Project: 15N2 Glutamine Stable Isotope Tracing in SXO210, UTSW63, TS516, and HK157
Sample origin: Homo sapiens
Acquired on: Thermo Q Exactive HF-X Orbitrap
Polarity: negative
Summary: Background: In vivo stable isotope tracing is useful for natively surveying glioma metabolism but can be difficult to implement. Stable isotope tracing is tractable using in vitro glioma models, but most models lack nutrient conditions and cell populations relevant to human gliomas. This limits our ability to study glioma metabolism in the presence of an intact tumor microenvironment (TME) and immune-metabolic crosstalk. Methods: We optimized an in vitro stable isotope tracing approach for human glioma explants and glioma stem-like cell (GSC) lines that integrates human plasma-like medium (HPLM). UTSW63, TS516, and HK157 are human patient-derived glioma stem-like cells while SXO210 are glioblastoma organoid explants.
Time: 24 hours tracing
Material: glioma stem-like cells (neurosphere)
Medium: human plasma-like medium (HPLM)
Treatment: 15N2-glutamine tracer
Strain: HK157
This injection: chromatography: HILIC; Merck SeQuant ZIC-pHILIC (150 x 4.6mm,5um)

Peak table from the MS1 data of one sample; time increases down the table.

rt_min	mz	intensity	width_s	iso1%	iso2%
2.20	224.853	7.2e4	8	-	-
2.20	88.048	5.8e4	8	-	-
2.20	225.006	4.2e4	23	-	-
2.22	141.013	4.8e4	23	-	-
2.24	125.000	2.8e5	8	-	-
2.24	321.028	6.2e4	28	-	-
2.24	236.918	4.2e4	26	-	-
2.24	174.964	4.1e4	14	-	-
2.26	180.952	6.1e4	30	-	-
2.26	185.998	4.1e4	6	-	-
2.27	101.024	1.5e5	55	-	-
2.27	182.988	5.8e4	49	-	-
2.27	384.990	5.6e4	15	-	-
2.27	136.012	4.1e4	24	-	-
2.31	100.961	3.1e5	21	-	-
2.31	158.970	5.1e4	27	-	-
2.33	74.962	4.9e4	35	-	-
2.33	240.016	4.2e4	78	-	-
2.35	160.015	2.1e5	33	-	-
2.35	384.986	1.1e5	34	-	-
2.35	224.850	9.1e4	14	-	-
2.35	185.998	5.8e4	7	-	-
2.37	73.018	6.8e4	55	-	-
2.37	198.965	5.0e4	16	-	-
2.37	236.021	4.8e4	37	-	-
2.37	160.999	4.7e4	37	-	-
2.39	105.017	5.6e4	86	-	-
2.39	212.874	4.2e4	82	-	-
2.41	114.936	4.9e5	6	-	-
2.41	748.529	4.5e4	7	-	-
2.41	187.026	4.2e4	16	-	-
2.43	125.026	1.9e5	10	-	-
2.43	124.996	1.1e5	15	-	-
2.43	229.113	5.5e4	15	-	-
2.43	139.975	4.9e4	98	-	-
2.45	166.054	7.5e5	72	-	-
2.45	124.973	2.1e5	9	-	-
2.45	101.981	7.1e4	37	-	-
2.45	140.986	5.3e4	65	-	-
2.45	91.040	4.4e4	26	-	-
2.47	86.025	6.9e4	51	-	-
2.47	168.995	5.6e4	13	-	-
2.47	108.983	4.2e4	100	-	-
2.49	173.515	5.4e4	14	-	-
2.51	385.110	1.3e5	34	-	-
2.51	166.016	8.5e4	30	-	-
2.51	160.949	6.8e4	59	-	-
2.51	168.977	4.4e4	24	-	-
2.51	142.004	4.0e4	22	-	-
2.53	185.014	6.2e4	15	-	-
2.53	229.041	5.6e4	21	-	-
2.53	151.902	5.2e4	13	-	-
2.55	185.998	7.0e4	14	-	-
2.55	228.985	5.4e4	8	-	-
2.55	211.965	5.0e4	8	-	-
2.55	174.963	4.6e4	25	-	-
2.55	225.007	4.1e4	27	-	-
2.57	223.030	6.0e4	47	-	-
2.57	115.939	5.2e4	14	-	-
2.57	114.913	5.0e4	14	-	-
2.57	133.991	4.2e4	14	-	-
2.59	125.900	5.6e4	12	-	-
2.59	181.009	4.9e4	49	-	-
2.59	114.959	4.5e4	12	-	-
2.60	72.993	7.0e5	49	-	-
2.60	169.029	2.5e5	19	-	-
2.60	149.905	2.0e5	12	-	-
2.60	123.902	9.6e4	13	-	-
2.60	147.946	9.2e4	11	-	-
2.60	160.868	9.0e4	6	-	-
2.60	151.903	7.4e4	11	-	-
2.60	254.874	5.1e4	79	-	-
2.60	367.046	4.4e4	127	-	-
2.60	149.944	4.2e4	13	-	-
2.62	158.871	1.3e5	15	-	-
2.62	209.022	4.1e4	9	-	-
2.64	108.902	8.0e4	30	-	-
2.66	96.977	2.4e5	23	-	-
2.66	185.006	5.2e4	14	-	-
2.66	180.926	4.5e4	19	-	-
2.66	225.007	4.5e4	18	-	-
2.68	168.986	2.2e5	7	-	-
2.68	270.880	5.7e4	63	-	-
2.68	186.933	4.0e4	138	-	-
2.70	173.963	1.1e5	94	-	-
2.70	150.947	5.8e4	58	-	-
2.70	99.020	5.8e4	22	-	-
2.70	122.967	4.9e4	23	-	-
2.72	172.929	1.4e5	92	-	-
2.72	94.982	1.3e5	5	-	-
2.72	384.986	1.0e5	26	-	-
2.72	102.019	9.8e4	21	-	-
2.72	185.998	6.8e4	15	-	-
2.72	136.018	6.5e4	21	-	-
2.72	101.080	5.8e4	50	-	-
2.72	186.041	4.9e4	91	-	-
2.72	223.100	4.7e4	64	-	-
2.74	353.049	4.7e5	58	21	6
2.74	96.977	2.4e5	11	-	-
2.74	156.955	9.7e4	35	-	-
